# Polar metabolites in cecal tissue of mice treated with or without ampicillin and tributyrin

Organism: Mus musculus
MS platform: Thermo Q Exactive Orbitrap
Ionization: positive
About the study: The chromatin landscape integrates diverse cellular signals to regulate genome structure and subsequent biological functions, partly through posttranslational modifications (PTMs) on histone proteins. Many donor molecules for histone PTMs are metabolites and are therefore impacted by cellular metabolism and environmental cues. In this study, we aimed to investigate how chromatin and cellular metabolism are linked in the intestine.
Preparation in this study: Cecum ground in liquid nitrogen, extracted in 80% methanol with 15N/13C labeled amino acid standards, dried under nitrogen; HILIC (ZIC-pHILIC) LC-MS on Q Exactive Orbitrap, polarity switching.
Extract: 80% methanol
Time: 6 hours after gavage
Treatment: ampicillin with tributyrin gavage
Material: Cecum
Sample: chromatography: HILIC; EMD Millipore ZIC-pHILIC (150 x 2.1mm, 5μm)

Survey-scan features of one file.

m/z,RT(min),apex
192.032,16.22,2.5e6
296.097,16.22,1.4e6
353.062,16.26,1.1e6
114.066,16.35,1.2e7
142.026,16.35,5.5e6
242.642,16.38,2.3e6
337.172,16.38,7.8e5
689.211,16.39,1.8e6
250.051,16.48,1.2e6
161.128,16.58,3.0e6
212.095,16.77,1.4e7
189.160,16.86,6.5e6
522.203,16.87,1.6e6
308.091,16.89,3.0e6
239.139,16.89,8.6e5
684.255,16.90,1.3e7
505.176,16.90,2.0e6
487.165,16.90,1.2e6
205.118,16.92,9.2e5
689.210,16.93,6.2e6
705.184,16.93,2.8e6
171.113,16.95,1.8e6
508.003,17.18,1.2e6
291.130,17.21,8.6e5
188.116,17.40,1.2e6
246.181,17.63,5.6e6
309.165,17.72,1.2e6
60.056,17.95,3.2e7
191.139,17.95,1.3e6
84.911,18.08,1.8e6
161.128,18.14,8.2e6
471.218,18.15,4.4e6
651.114,18.21,2.7e6
509.174,18.24,3.8e6
689.070,18.24,7.7e5
307.083,18.27,4.3e6
613.159,18.27,1.6e7
250.051,18.33,4.5e6
90.091,18.39,2.2e6
133.097,18.56,9.6e5
